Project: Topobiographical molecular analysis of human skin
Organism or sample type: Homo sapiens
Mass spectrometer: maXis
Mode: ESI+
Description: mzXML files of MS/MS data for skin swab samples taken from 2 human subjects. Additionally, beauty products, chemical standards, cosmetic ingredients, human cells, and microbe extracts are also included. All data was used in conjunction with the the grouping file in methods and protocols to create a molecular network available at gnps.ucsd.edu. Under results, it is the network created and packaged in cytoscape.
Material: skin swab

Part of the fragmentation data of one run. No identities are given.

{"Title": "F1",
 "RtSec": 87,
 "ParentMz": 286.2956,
 "peaks": [[95.0861, 59], [101.0622, 29], [103.0733, 100], [107.0870, 44], [111.1163, 51], [117.0909, 51], [125.0960, 30], [139.1142, 56], [151.1467, 30], [167.1444, 41], [173.1554, 47], [180.9286, 32], [187.1712, 46], [209.1863, 47], [215.1941, 54], [229.2147, 72], [245.8958, 33], [266.2601, 41]]}

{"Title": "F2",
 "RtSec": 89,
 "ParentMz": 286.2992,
 "peaks": [[103.0735, 100], [117.0907, 53], [121.1015, 43], [129.0936, 33], [131.1044, 34], [135.1135, 38], [145.1200, 31], [149.1344, 36], [153.1268, 31], [159.1374, 46], [163.1480, 30], [167.1424, 38], [173.1553, 53], [195.1735, 30], [201.1827, 64], [215.1954, 48], [243.2321, 48], [265.2496, 29]]}

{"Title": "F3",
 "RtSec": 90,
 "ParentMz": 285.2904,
 "peaks": [[103.0754, 70], [111.0786, 40], [111.1174, 100], [117.0916, 91], [123.1137, 41], [129.0913, 40], [131.1058, 67], [135.1174, 47], [139.1106, 45], [145.1199, 61], [163.1494, 50], [177.1665, 66], [187.1707, 43], [191.1619, 57], [199.1127, 63], [215.2013, 73], [229.2128, 40], [247.2392, 59]]}

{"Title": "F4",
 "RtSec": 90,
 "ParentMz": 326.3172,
 "peaks": [[103.0776, 5], [109.1013, 14], [119.0158, 5], [125.0951, 5], [153.1314, 5], [169.1463, 5], [182.1643, 5], [206.1937, 5], [219.1995, 8], [223.2061, 6], [267.2661, 21], [268.2715, 7], [285.2782, 100], [286.2811, 31], [287.2864, 5], [303.2887, 18], [304.2940, 10], [321.2726, 5]]}

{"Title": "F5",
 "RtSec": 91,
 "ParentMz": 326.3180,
 "peaks": [[95.0868, 4], [98.1037, 4], [111.1161, 4], [121.1005, 4], [123.1129, 4], [153.1576, 4], [159.1371, 5], [247.2443, 5], [249.2563, 5], [265.2529, 6], [267.2671, 78], [268.2698, 22], [285.2772, 100], [286.2819, 28], [303.2869, 29], [304.2897, 9], [305.2946, 7], [317.3044, 4]]}

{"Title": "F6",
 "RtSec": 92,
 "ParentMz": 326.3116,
 "peaks": [[109.1023, 14], [111.1199, 9], [113.1322, 7], [122.1046, 8], [139.1100, 10], [149.1311, 6], [155.1818, 7], [173.1569, 9], [187.1642, 9], [193.1958, 9], [249.2539, 6], [267.2667, 33], [268.2703, 9], [285.2793, 100], [286.2784, 29], [303.2880, 55], [304.2896, 9], [307.9515, 7]]}

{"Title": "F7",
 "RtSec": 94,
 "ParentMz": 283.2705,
 "peaks": [[97.0594, 82], [97.1000, 47], [103.0741, 100], [111.0777, 63], [117.0908, 60], [121.0998, 61], [123.1187, 75], [139.0786, 47], [159.1396, 40], [171.0962, 46], [181.1575, 68], [187.1658, 60], [191.1741, 67], [215.1990, 51], [227.1960, 44], [233.2141, 47], [243.2334, 68], [281.1282, 63]]}

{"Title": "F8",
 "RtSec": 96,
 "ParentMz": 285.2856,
 "peaks": [[95.0844, 37], [103.0732, 94], [109.1008, 67], [121.0969, 38], [135.1177, 100], [139.1117, 83], [149.1306, 67], [153.1251, 41], [173.1536, 49], [177.1635, 52], [181.1587, 46], [187.1690, 59], [188.1693, 38], [191.1744, 44], [201.1876, 48], [215.1979, 38], [229.2155, 40], [247.2401, 94]]}

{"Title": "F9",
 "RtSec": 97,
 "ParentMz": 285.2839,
 "peaks": [[97.1021, 40], [101.0592, 57], [103.0747, 100], [111.1162, 43], [117.0923, 75], [125.0985, 38], [135.1162, 98], [149.1330, 43], [159.1390, 43], [163.1490, 49], [173.1507, 57], [187.1692, 59], [201.1840, 49], [209.1916, 40], [215.2026, 67], [219.1943, 39], [243.2309, 45], [247.2375, 42]]}

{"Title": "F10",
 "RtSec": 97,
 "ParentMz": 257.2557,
 "peaks": [[95.0840, 30], [97.1040, 40], [103.0746, 66], [111.0778, 29], [117.0900, 100], [121.0998, 63], [125.0985, 55], [131.1077, 58], [145.1213, 41], [147.0779, 31], [149.1331, 30], [167.1429, 33], [187.1714, 78], [189.1715, 30], [199.1665, 30], [201.1951, 30], [205.1901, 40], [240.2329, 33]]}

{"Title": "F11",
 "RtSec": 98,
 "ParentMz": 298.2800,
 "peaks": [[89.0574, 4], [95.0838, 5], [101.0598, 4], [125.0951, 8], [135.1167, 5], [149.0252, 4], [163.1499, 4], [183.1200, 5], [187.1687, 8], [210.1955, 5], [211.2431, 5], [239.2366, 13], [247.3101, 5], [257.2468, 100], [258.2491, 19], [259.2473, 7], [275.2556, 17], [289.2703, 5]]}

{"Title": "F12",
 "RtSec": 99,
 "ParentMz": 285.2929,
 "peaks": [[97.1000, 44], [101.0598, 93], [103.0747, 100], [108.0913, 39], [111.0785, 75], [123.1149, 38], [125.0952, 41], [131.1059, 48], [153.1256, 75], [163.1427, 46], [173.1524, 59], [177.1681, 54], [187.1642, 77], [191.1811, 52], [229.1200, 41], [243.2268, 38], [247.2341, 56], [283.1485, 61]]}

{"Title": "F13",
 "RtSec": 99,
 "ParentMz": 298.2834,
 "peaks": [[95.0838, 11], [103.0743, 10], [109.1005, 12], [113.1322, 6], [117.0933, 19], [123.1184, 11], [127.1493, 6], [137.1337, 7], [139.1490, 6], [145.1218, 8], [201.1913, 7], [237.0357, 7], [239.2369, 24], [240.2401, 10], [251.2274, 7], [257.2469, 100], [258.2479, 30], [275.2573, 30]]}

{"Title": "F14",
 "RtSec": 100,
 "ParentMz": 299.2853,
 "peaks": [[95.0862, 4], [97.0989, 4], [107.0850, 4], [143.1027, 3], [153.1257, 3], [197.0087, 3], [239.2359, 53], [240.2370, 7], [249.0358, 3], [257.2467, 100], [258.2491, 22], [259.2513, 6], [275.2556, 19], [277.2691, 3], [277.9308, 3], [279.2715, 3], [297.1441, 3], [297.2438, 6]]}

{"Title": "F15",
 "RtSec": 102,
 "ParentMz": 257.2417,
 "peaks": [[95.0849, 32], [101.0618, 35], [103.0734, 55], [104.0779, 35], [111.1134, 29], [112.0859, 36], [121.1049, 28], [126.0978, 28], [135.0659, 28], [135.1042, 35], [139.1133, 100], [149.1337, 33], [157.1197, 35], [167.1407, 29], [177.1723, 41], [195.9164, 32], [213.9478, 35], [219.1949, 53]]}

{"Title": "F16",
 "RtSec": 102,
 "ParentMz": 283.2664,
 "peaks": [[93.0698, 89], [97.0625, 47], [103.0795, 53], [120.0897, 55], [135.1153, 62], [139.1139, 53], [145.1187, 72], [149.1328, 83], [153.1268, 100], [163.1339, 55], [181.1597, 49], [199.1746, 47], [201.1841, 100], [218.0942, 53], [219.1849, 47], [229.2144, 68], [241.0193, 47], [243.2330, 70]]}

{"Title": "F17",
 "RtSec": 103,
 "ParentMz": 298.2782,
 "peaks": [[89.0612, 6], [95.0826, 5], [117.0903, 6], [125.0974, 5], [135.1144, 5], [137.0952, 5], [145.1242, 5], [156.9926, 5], [202.1891, 7], [239.2359, 18], [240.2368, 12], [251.2337, 5], [256.2660, 7], [257.2454, 100], [258.2469, 23], [259.2592, 6], [275.2574, 34], [276.2623, 5]]}

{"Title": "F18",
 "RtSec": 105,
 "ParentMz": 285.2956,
 "peaks": [[95.0857, 64], [103.0749, 75], [111.0815, 93], [113.0604, 55], [117.0901, 100], [129.0874, 52], [135.1183, 82], [137.1325, 61], [156.0812, 73], [159.1362, 52], [195.1780, 68], [201.1848, 68], [202.1882, 52], [207.2057, 59], [209.1966, 50], [233.2168, 50], [243.2311, 73], [247.2412, 52]]}

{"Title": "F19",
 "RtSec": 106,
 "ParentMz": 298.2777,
 "peaks": [[91.0554, 7], [95.0860, 12], [109.1016, 15], [111.1173, 12], [115.0733, 7], [117.0903, 11], [123.1173, 18], [137.1331, 7], [139.1545, 7], [151.1491, 11], [154.9219, 7], [221.2323, 8], [239.2384, 19], [257.2458, 100], [258.2493, 20], [275.2572, 38], [276.2594, 8], [277.2596, 7]]}

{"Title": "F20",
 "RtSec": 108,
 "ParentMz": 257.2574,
 "peaks": [[97.1007, 41], [99.0749, 29], [101.0597, 68], [103.0733, 100], [111.0790, 60], [111.1176, 33], [117.0897, 84], [123.1173, 38], [125.1307, 33], [139.1129, 54], [150.1377, 44], [163.0686, 32], [173.1548, 29], [187.1679, 39], [202.1908, 33], [205.1770, 32], [216.2015, 33], [219.1986, 50]]}

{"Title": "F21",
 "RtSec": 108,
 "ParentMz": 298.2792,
 "peaks": [[89.0555, 9], [95.0843, 9], [101.0537, 9], [103.0733, 16], [107.0870, 10], [111.1155, 10], [123.1151, 14], [125.0995, 9], [139.1466, 9], [171.9738, 9], [211.0738, 9], [221.2267, 12], [229.0808, 9], [239.2376, 18], [257.2482, 100], [258.2505, 16], [259.2472, 12], [275.2581, 31]]}

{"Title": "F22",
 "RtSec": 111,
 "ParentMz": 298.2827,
 "peaks": [[99.0809, 6], [101.0604, 6], [109.0974, 6], [110.1056, 5], [111.1155, 5], [125.0929, 5], [137.1174, 5], [164.1520, 8], [187.1737, 9], [191.1603, 6], [191.1812, 6], [207.0712, 6], [221.2254, 8], [239.2352, 14], [252.9952, 5], [257.2477, 100], [258.2498, 15], [275.2544, 26]]}

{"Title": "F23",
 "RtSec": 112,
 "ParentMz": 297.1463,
 "peaks": [[103.0773, 12], [105.0294, 5], [123.1136, 7], [139.1446, 5], [147.1141, 5], [165.1623, 5], [221.2216, 7], [222.1085, 5], [235.2455, 6], [239.2349, 22], [241.0101, 6], [257.2468, 100], [258.2484, 20], [275.2572, 35], [276.2585, 5], [279.1313, 5], [279.2317, 5], [280.1161, 8]]}

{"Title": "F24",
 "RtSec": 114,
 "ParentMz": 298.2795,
 "peaks": [[103.0758, 5], [109.1127, 5], [125.1307, 4], [137.1321, 4], [151.1516, 4], [159.1360, 7], [169.0547, 4], [173.1491, 7], [195.0296, 5], [239.2388, 13], [254.2458, 4], [257.2470, 100], [258.2530, 7], [259.2557, 5], [265.2129, 4], [275.2543, 11], [276.2599, 5], [280.1162, 8]]}

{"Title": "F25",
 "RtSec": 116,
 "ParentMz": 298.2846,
 "peaks": [[95.0844, 7], [103.0760, 13], [109.0629, 6], [109.0998, 14], [123.1173, 13], [131.1073, 5], [145.1266, 5], [153.1330, 5], [155.1075, 5], [163.1423, 5], [165.1198, 5], [180.0232, 6], [195.1772, 5], [239.2384, 11], [257.2476, 100], [258.2515, 12], [275.2560, 18], [276.2632, 6]]}

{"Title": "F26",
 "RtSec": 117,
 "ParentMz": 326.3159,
 "peaks": [[103.0748, 6], [109.1004, 9], [125.1308, 6], [131.1037, 5], [133.0839, 8], [135.1162, 5], [140.1123, 6], [192.1721, 4], [211.1219, 4], [229.2137, 5], [267.2690, 10], [268.2731, 5], [285.2775, 100], [286.2822, 16], [287.2788, 4], [303.2850, 18], [304.2845, 7], [305.2979, 5]]}

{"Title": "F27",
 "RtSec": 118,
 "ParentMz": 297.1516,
 "peaks": [[103.0562, 7], [123.0533, 6], [137.1371, 7], [148.0246, 6], [201.0391, 6], [203.0399, 6], [209.0384, 7], [222.2299, 6], [239.2361, 61], [240.2386, 20], [253.8751, 6], [257.2463, 100], [258.2490, 25], [275.2555, 20], [276.2666, 9], [281.2018, 6], [282.0526, 6], [295.1314, 8]]}

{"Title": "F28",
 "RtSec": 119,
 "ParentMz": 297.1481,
 "peaks": [[109.1044, 9], [123.1169, 8], [137.1324, 9], [167.1072, 7], [169.0869, 9], [181.1570, 9], [192.9280, 7], [214.1572, 8], [221.2262, 12], [237.2133, 8], [239.0695, 7], [239.2333, 26], [244.9614, 9], [257.2469, 100], [258.2506, 27], [275.2573, 44], [276.2559, 11], [279.1344, 17]]}

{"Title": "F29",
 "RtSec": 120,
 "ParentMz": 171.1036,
 "peaks": [[95.0442, 27], [99.0453, 27], [110.0284, 27], [113.9606, 25], [123.0810, 23], [127.0417, 29], [127.0753, 31], [130.0066, 29], [132.0004, 100], [133.0655, 25], [137.0580, 27], [142.9767, 27], [154.9962, 26], [155.1052, 27], [168.9783, 26], [169.0493, 27]]}

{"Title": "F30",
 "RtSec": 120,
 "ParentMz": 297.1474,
 "peaks": [[95.0872, 5], [103.0723, 9], [120.0823, 6], [135.1157, 5], [137.1338, 6], [143.1027, 5], [145.1256, 7], [152.0255, 5], [215.2001, 7], [239.2368, 20], [240.2433, 7], [257.2477, 100], [258.2508, 25], [259.2556, 8], [275.2556, 15], [278.9991, 5], [279.1313, 15], [280.1327, 8]]}

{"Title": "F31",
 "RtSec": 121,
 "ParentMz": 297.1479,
 "peaks": [[101.0648, 5], [130.0487, 6], [137.0254, 5], [139.1115, 6], [169.0585, 5], [179.1813, 5], [190.9998, 5], [203.0400, 6], [219.2064, 6], [232.0546, 5], [239.2376, 16], [257.2454, 100], [258.2495, 11], [275.2572, 16], [276.2576, 8], [279.1342, 17], [280.1141, 11], [287.6901, 5]]}

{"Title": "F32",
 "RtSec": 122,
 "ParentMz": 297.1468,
 "peaks": [[95.0825, 9], [109.1014, 10], [153.1356, 5], [159.1383, 9], [166.0869, 12], [169.0576, 7], [169.0844, 5], [171.1329, 5], [211.0679, 8], [219.2086, 6], [239.2365, 20], [240.2397, 6], [257.2463, 100], [258.2504, 33], [275.2569, 31], [279.1280, 12], [280.1176, 7], [297.1428, 64]]}

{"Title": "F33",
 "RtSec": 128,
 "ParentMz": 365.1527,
 "peaks": [[105.0314, 87], [123.0401, 74], [153.0518, 68], [181.0517, 81], [182.0562, 74], [205.1987, 81], [225.0128, 65], [231.0531, 68], [243.0670, 68], [259.0841, 68], [291.2349, 71], [298.2490, 100], [321.1267, 71], [323.2679, 71], [325.1831, 90], [328.2737, 71], [351.1025, 71], [356.2022, 87]]}

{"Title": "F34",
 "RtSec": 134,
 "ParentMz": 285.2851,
 "peaks": [[97.1002, 60], [103.0759, 69], [110.0701, 25], [117.0899, 100], [125.1307, 47], [126.0978, 26], [145.1224, 43], [163.1474, 29], [168.1446, 26], [177.1614, 43], [187.1682, 32], [201.1813, 61], [205.0762, 33], [215.1983, 64], [229.2180, 34], [243.2361, 51], [283.1154, 55], [283.1536, 91]]}

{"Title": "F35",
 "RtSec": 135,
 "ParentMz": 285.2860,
 "peaks": [[103.0742, 50], [111.0799, 29], [123.0776, 46], [133.0999, 26], [139.1129, 28], [158.9767, 26], [160.9557, 27], [167.1407, 26], [187.0773, 26], [187.1643, 39], [191.1770, 26], [195.1704, 26], [205.0392, 34], [215.2004, 27], [247.1663, 29], [247.2397, 48], [265.1418, 38], [283.1506, 100]]}

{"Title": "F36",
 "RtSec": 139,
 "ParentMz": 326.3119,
 "peaks": [[97.1001, 13], [117.0954, 9], [124.1187, 9], [137.1301, 8], [191.1042, 8], [214.0903, 9], [243.2312, 9], [247.2513, 8], [263.1093, 8], [263.9000, 9], [267.2668, 18], [276.9142, 9], [285.2251, 12], [285.2783, 100], [285.8625, 8], [286.2788, 20], [303.2909, 32], [304.2913, 11]]}

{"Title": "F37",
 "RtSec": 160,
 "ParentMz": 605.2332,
 "peaks": [[134.0858, 27], [163.0586, 37], [183.1390, 31], [188.0821, 27], [224.0715, 32], [251.1153, 34], [253.0776, 30], [265.1366, 29], [267.1203, 29], [365.1348, 100], [381.0292, 27], [499.4954, 27], [517.7436, 30], [538.3655, 29], [556.1033, 31], [587.3183, 32], [602.7219, 27], [603.1923, 50]]}

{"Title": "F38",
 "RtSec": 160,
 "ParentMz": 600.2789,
 "peaks": [[115.0542, 7], [143.0849, 7], [145.0609, 11], [159.0783, 7], [161.0970, 7], [187.0768, 11], [217.0887, 8], [231.1020, 11], [249.1113, 100], [250.1159, 26], [251.1257, 12], [252.1291, 7], [267.1210, 35], [268.1241, 20], [268.1578, 7], [435.1542, 7], [474.3506, 9], [509.8572, 8]]}

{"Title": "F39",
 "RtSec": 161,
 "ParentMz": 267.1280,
 "peaks": [[97.1001, 4], [115.0528, 6], [128.0589, 6], [144.0556, 6], [171.0478, 4], [187.0716, 11], [189.0893, 5], [189.1251, 4], [190.0976, 4], [219.0974, 6], [221.1182, 5], [234.0852, 4], [245.1514, 5], [249.1126, 100], [250.1144, 17], [256.0721, 5], [265.1018, 10], [265.1382, 13]]}

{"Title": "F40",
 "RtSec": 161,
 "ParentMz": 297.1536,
 "peaks": [[107.0500, 9], [137.1315, 11], [203.1194, 9], [211.0754, 11], [212.0705, 10], [219.2208, 9], [227.0874, 9], [229.0059, 9], [239.2365, 24], [240.2361, 10], [255.2234, 9], [257.2457, 100], [258.2498, 36], [275.2582, 13], [276.2653, 13], [279.1292, 10], [289.0778, 9], [295.1502, 13]]}

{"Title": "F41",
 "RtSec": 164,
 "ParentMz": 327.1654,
 "peaks": [[103.0744, 9], [109.0991, 16], [111.1177, 14], [113.1302, 8], [151.0710, 9], [163.0738, 19], [165.1266, 9], [176.1049, 8], [187.1671, 9], [195.0964, 9], [267.2633, 16], [279.0789, 8], [285.2789, 100], [286.2791, 31], [303.2896, 41], [304.7043, 9], [325.1581, 11], [325.1929, 10]]}

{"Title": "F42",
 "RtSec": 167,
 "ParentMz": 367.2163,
 "peaks": [[133.0977, 7], [136.0531, 7], [154.9641, 7], [211.0844, 9], [213.0096, 7], [236.1393, 19], [279.1587, 8], [287.2654, 7], [311.0918, 14], [323.2787, 9], [324.2625, 9], [335.9257, 7], [339.2535, 9], [347.2279, 7], [364.8431, 10], [365.1375, 100], [365.1838, 6], [367.2138, 22]]}

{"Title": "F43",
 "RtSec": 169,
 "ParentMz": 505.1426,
 "peaks": [[127.0373, 35], [135.1122, 40], [136.0520, 39], [151.0465, 37], [163.1119, 39], [181.0481, 67], [182.0536, 44], [185.1148, 39], [189.0513, 46], [193.1611, 49], [201.1407, 49], [211.1682, 100], [217.0561, 37], [336.1261, 39], [368.2193, 46], [382.8358, 39], [389.3793, 40], [432.0212, 46]]}

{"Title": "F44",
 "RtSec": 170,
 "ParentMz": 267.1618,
 "peaks": [[95.0847, 16], [115.0523, 14], [119.0853, 16], [128.0672, 11], [155.0597, 17], [157.0669, 22], [159.0771, 13], [173.0591, 20], [190.0577, 23], [205.0844, 23], [206.0932, 17], [217.0876, 24], [223.0608, 13], [225.1106, 17], [249.1112, 100], [249.1426, 15], [250.1151, 31], [265.1439, 24]]}

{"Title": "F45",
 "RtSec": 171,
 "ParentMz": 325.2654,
 "peaks": [[109.0755, 9], [109.1025, 12], [114.1030, 7], [117.0913, 10], [123.1179, 6], [125.0962, 6], [133.0702, 6], [163.1343, 19], [176.1446, 7], [177.1629, 7], [223.2034, 7], [243.2315, 9], [249.2589, 8], [267.2642, 13], [282.0863, 6], [285.2780, 100], [286.2820, 23], [303.2894, 14]]}

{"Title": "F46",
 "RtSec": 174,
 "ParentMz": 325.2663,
 "peaks": [[99.0790, 10], [107.0700, 36], [109.1017, 17], [117.0899, 13], [123.0402, 13], [137.0602, 30], [144.0605, 9], [161.0491, 11], [163.0746, 13], [163.1320, 100], [164.0783, 9], [185.1260, 9], [267.2649, 13], [284.0062, 9], [285.2780, 93], [286.2787, 18], [303.2886, 11], [323.1837, 10]]}

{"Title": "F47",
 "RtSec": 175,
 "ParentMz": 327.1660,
 "peaks": [[107.0697, 13], [109.1017, 11], [133.0643, 19], [137.0586, 50], [163.0745, 36], [163.1317, 30], [181.0472, 15], [199.0697, 9], [203.1153, 9], [250.1510, 11], [265.2502, 9], [267.2658, 18], [285.2782, 100], [286.2859, 27], [287.2973, 10], [295.1276, 20], [303.2870, 23], [325.1935, 18]]}

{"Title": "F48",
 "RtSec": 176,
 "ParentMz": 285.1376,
 "peaks": [[97.0997, 47], [103.0725, 100], [117.0899, 41], [131.0800, 40], [131.1073, 40], [135.1128, 66], [153.1264, 69], [163.1508, 40], [167.1418, 62], [169.0765, 41], [187.1479, 41], [187.1670, 62], [201.1838, 64], [218.0589, 45], [223.2079, 40], [261.9657, 40], [269.0928, 41], [283.1530, 62]]}

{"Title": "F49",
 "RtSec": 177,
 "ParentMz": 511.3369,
 "peaks": [[91.0554, 5], [107.0849, 6], [137.0580, 7], [163.0763, 7], [177.0506, 5], [181.0497, 12], [191.0052, 5], [194.1532, 6], [249.1483, 6], [257.2492, 9], [265.1384, 5], [267.1554, 100], [268.1604, 31], [269.1711, 7], [315.1620, 7], [343.1047, 9], [440.7050, 5], [504.3992, 6]]}

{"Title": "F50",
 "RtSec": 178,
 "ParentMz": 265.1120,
 "peaks": [[115.0526, 26], [117.0683, 23], [128.0605, 32], [145.0634, 29], [151.0661, 21], [173.0586, 100], [174.0617, 34], [187.0800, 21], [189.1305, 23], [205.0847, 80], [207.1113, 22], [217.0867, 34], [226.1086, 21], [245.1341, 42], [246.1405, 28], [249.1073, 33], [249.1534, 25], [263.1270, 26]]}

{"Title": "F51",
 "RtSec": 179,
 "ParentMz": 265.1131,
 "peaks": [[105.0701, 30], [115.0535, 29], [117.0716, 20], [123.1262, 21], [128.0611, 22], [138.0560, 26], [145.0641, 38], [160.0550, 24], [173.0589, 100], [190.0603, 39], [203.0690, 49], [203.1106, 27], [205.0844, 100], [209.1173, 88], [217.0867, 36], [247.0930, 31], [249.1502, 24], [263.1222, 29]]}

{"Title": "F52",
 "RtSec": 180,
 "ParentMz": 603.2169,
 "peaks": [[121.1224, 61], [137.0696, 81], [167.0790, 84], [181.0490, 74], [183.9470, 68], [197.0757, 100], [265.1126, 61], [266.1138, 74], [301.1022, 68], [303.1930, 77], [305.1416, 61], [319.1951, 65], [331.1075, 61], [335.1863, 71], [360.0210, 65], [382.0931, 81], [447.2864, 61], [576.1262, 71]]}

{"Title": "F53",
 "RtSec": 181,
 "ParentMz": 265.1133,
 "peaks": [[102.0461, 14], [109.1044, 12], [115.0520, 32], [117.0667, 10], [145.0647, 12], [147.0408, 9], [173.0583, 77], [174.0616, 10], [190.0612, 35], [203.0666, 12], [205.0873, 100], [206.0876, 28], [209.1166, 28], [210.1630, 10], [217.0841, 41], [219.1039, 10], [250.1431, 13], [263.1219, 10]]}

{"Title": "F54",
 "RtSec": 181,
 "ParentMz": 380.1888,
 "peaks": [[121.0636, 7], [133.0852, 8], [144.0890, 7], [149.0611, 9], [149.1005, 14], [150.0684, 14], [152.1186, 7], [166.0907, 7], [248.1381, 100], [249.1409, 29], [250.1509, 7], [251.0888, 9], [307.9437, 9], [322.0929, 8], [328.1008, 8], [328.2773, 10], [355.2123, 8], [365.1074, 7]]}

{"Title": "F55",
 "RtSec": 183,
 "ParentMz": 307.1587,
 "peaks": [[109.1003, 63], [113.0329, 63], [123.0468, 71], [163.9890, 57], [165.0882, 60], [177.1591, 69], [206.0368, 66], [209.1448, 54], [227.1052, 57], [245.0703, 54], [247.0882, 66], [263.0759, 66], [266.0814, 66], [301.9272, 71], [305.1375, 100]]}

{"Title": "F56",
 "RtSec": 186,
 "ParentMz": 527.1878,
 "peaks": [[110.0326, 6], [140.0466, 10], [151.0368, 7], [153.0547, 23], [154.0608, 9], [181.0487, 100], [182.0540, 17], [185.0807, 20], [199.0609, 13], [209.0787, 8], [265.1379, 10], [283.0820, 9], [325.0954, 9], [343.1028, 27], [344.1124, 8], [365.1445, 8], [469.2762, 7], [525.1718, 7]]}

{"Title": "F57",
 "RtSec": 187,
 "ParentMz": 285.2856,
 "peaks": [[103.0754, 82], [107.0843, 27], [109.1010, 32], [121.0998, 41], [125.0942, 50], [135.1180, 47], [143.0970, 28], [149.1321, 39], [153.1700, 30], [155.0036, 27], [161.1096, 28], [167.1423, 100], [181.1721, 30], [187.1651, 42], [195.1685, 39], [229.2134, 48], [247.2379, 49], [283.1526, 80]]}

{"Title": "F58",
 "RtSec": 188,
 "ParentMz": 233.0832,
 "peaks": [[99.0453, 61], [106.0608, 64], [141.0339, 64], [150.0877, 79], [151.0709, 61], [156.1070, 58], [157.0997, 67], [158.9817, 64], [165.1341, 73], [170.1070, 61], [177.0929, 58], [189.0884, 64], [197.1092, 67], [207.0511, 64], [207.0769, 76], [213.1140, 67], [217.1101, 58], [231.0954, 100]]}

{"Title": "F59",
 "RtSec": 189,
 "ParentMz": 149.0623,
 "peaks": [[102.0535, 9], [105.0326, 57], [106.0390, 9], [130.0123, 11], [131.0253, 8], [137.0556, 8], [149.0586, 100]]}

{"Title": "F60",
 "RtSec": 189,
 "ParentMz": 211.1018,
 "peaks": [[102.0154, 3], [105.0329, 36], [106.0401, 4], [107.0829, 3], [141.0882, 3], [149.0592, 100], [149.0925, 7], [150.0621, 16], [151.0697, 3], [154.0892, 3], [161.0692, 3], [167.0636, 4], [168.0827, 3], [175.1037, 3], [177.0876, 3], [193.1242, 3], [209.1161, 3], [209.1534, 5]]}

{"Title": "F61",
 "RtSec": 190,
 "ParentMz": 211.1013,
 "peaks": [[95.0501, 2], [99.0467, 3], [100.0471, 3], [105.0331, 50], [106.0333, 3], [121.0656, 2], [135.1168, 3], [149.0596, 100], [150.0629, 12], [153.0888, 3], [154.0620, 2], [167.1099, 2], [179.1228, 3], [181.1026, 2], [191.1028, 4], [195.1007, 3], [202.0808, 3], [211.0999, 3]]}

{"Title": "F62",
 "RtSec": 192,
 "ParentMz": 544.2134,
 "peaks": [[95.0462, 7], [125.0597, 8], [140.0511, 7], [153.0568, 17], [181.0502, 100], [182.0522, 15], [185.0807, 21], [199.0624, 9], [207.1142, 7], [256.1198, 7], [279.1985, 7], [337.1029, 17], [343.1064, 23], [344.1031, 8], [349.0233, 6], [383.8285, 10], [498.4933, 9], [502.1828, 7]]}

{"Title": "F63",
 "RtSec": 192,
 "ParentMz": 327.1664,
 "peaks": [[95.0869, 8], [96.9943, 9], [135.1180, 8], [139.1139, 8], [143.1027, 8], [153.0544, 9], [163.0749, 8], [181.0506, 16], [225.0666, 10], [233.1523, 9], [285.2404, 10], [285.2769, 100], [286.2821, 17], [289.1386, 11], [295.1326, 11], [303.2876, 25], [311.8954, 9], [325.1957, 33]]}

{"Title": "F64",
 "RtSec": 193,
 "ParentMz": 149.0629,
 "peaks": [[91.0536, 4], [93.0680, 4], [102.0516, 4], [105.0336, 50], [106.0369, 7], [107.0850, 4], [113.9565, 4], [124.0501, 4], [126.0599, 4], [129.0304, 4], [130.0083, 4], [130.0510, 4], [133.1023, 4], [145.0141, 4], [149.0591, 100]]}

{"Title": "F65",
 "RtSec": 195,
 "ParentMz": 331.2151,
 "peaks": [[147.0370, 32], [149.0591, 100], [151.0344, 31], [152.0795, 29], [153.0889, 31], [165.1264, 29], [173.0551, 29], [173.1022, 34], [198.9952, 28], [199.0745, 28], [224.0805, 28], [229.0753, 28], [255.1059, 35], [259.0523, 32], [273.1524, 29], [303.0582, 28], [319.9488, 31], [329.2224, 32]]}

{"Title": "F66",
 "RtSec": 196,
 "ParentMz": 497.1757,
 "peaks": [[123.0413, 10], [125.0574, 14], [127.0333, 9], [151.0387, 100], [152.0422, 16], [153.0585, 16], [153.0913, 9], [165.0807, 11], [169.0490, 29], [185.0804, 31], [275.0780, 14], [276.9806, 10], [297.1528, 11], [313.0916, 50], [337.1309, 11], [347.1169, 10], [410.1196, 11], [469.2464, 10]]}

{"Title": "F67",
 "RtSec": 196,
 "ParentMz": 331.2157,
 "peaks": [[148.8216, 74], [149.0610, 91], [150.0620, 62], [151.0955, 62], [167.0637, 74], [171.1278, 71], [177.1433, 79], [184.0334, 59], [185.0624, 74], [199.0765, 59], [212.0822, 65], [227.1144, 74], [228.1222, 59], [235.1024, 59], [251.1646, 65], [268.1026, 68], [313.1424, 100], [314.2912, 65]]}

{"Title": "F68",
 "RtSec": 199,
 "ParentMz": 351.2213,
 "peaks": [[137.0929, 29], [143.0694, 32], [165.0882, 37], [203.1278, 31], [226.0817, 42], [235.0925, 72], [237.1429, 32], [247.0851, 31], [256.1006, 29], [271.1089, 32], [273.0536, 31], [273.1785, 29], [273.2508, 31], [291.1273, 32], [297.1444, 37], [316.1512, 31], [329.1821, 29], [349.1965, 100]]}

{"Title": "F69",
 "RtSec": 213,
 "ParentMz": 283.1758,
 "peaks": [[103.0718, 8], [107.0486, 100], [108.0541, 8], [111.1172, 19], [129.0575, 7], [129.0846, 6], [130.0495, 26], [131.1096, 11], [133.0634, 7], [135.1162, 8], [139.1077, 9], [147.0770, 9], [156.0773, 6], [156.1369, 9], [173.1518, 6], [189.1266, 12], [245.2354, 7], [267.1801, 7]]}

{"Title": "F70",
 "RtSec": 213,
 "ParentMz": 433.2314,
 "peaks": [[107.0505, 45], [108.0508, 17], [117.0697, 14], [131.0484, 29], [132.0566, 10], [135.0798, 11], [145.0632, 25], [149.0571, 13], [187.0773, 11], [187.1117, 26], [307.1682, 100], [308.1692, 35], [309.1727, 14], [349.1815, 19], [350.1829, 17], [361.1753, 32], [362.1819, 17], [379.1902, 14]]}

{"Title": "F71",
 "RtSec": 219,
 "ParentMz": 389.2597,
 "peaks": [[125.0943, 66], [149.0213, 100], [152.0647, 77], [163.9712, 71], [167.0713, 80], [168.0363, 69], [181.0559, 63], [181.0918, 86], [202.1146, 69], [226.1026, 66], [229.1441, 66], [309.1240, 63], [329.2542, 83], [334.2805, 66], [347.9505, 66], [357.1282, 69], [369.1859, 83], [371.2354, 69]]}

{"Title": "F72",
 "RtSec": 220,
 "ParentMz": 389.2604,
 "peaks": [[95.0539, 90], [123.1129, 87], [141.1118, 80], [183.1401, 83], [214.0583, 77], [217.0765, 100], [251.1329, 77], [264.0453, 87], [266.0911, 80], [288.1082, 80], [305.2735, 93], [316.9293, 80], [325.2691, 80], [328.2664, 87], [331.1328, 80], [360.2373, 80], [362.3011, 90], [387.1725, 87]]}

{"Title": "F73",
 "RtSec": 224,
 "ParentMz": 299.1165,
 "peaks": [[89.0612, 11], [105.0701, 10], [109.0994, 11], [117.0912, 18], [121.1028, 11], [165.1598, 11], [177.0877, 14], [177.1101, 11], [227.1472, 13], [239.2334, 26], [257.2466, 100], [258.2513, 33], [259.2522, 11], [263.1590, 26], [275.2639, 25], [276.2596, 18], [279.1342, 13], [279.1586, 14]]}

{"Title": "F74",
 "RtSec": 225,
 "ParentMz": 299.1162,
 "peaks": [[111.0820, 16], [194.0784, 19], [195.0765, 24], [211.0734, 46], [216.9184, 17], [237.0879, 25], [238.0943, 28], [239.2384, 38], [240.2379, 21], [244.1748, 19], [250.1045, 33], [257.2465, 100], [258.2479, 45], [263.1664, 27], [275.2566, 31], [279.1366, 44], [280.1427, 35], [297.1468, 84]]}
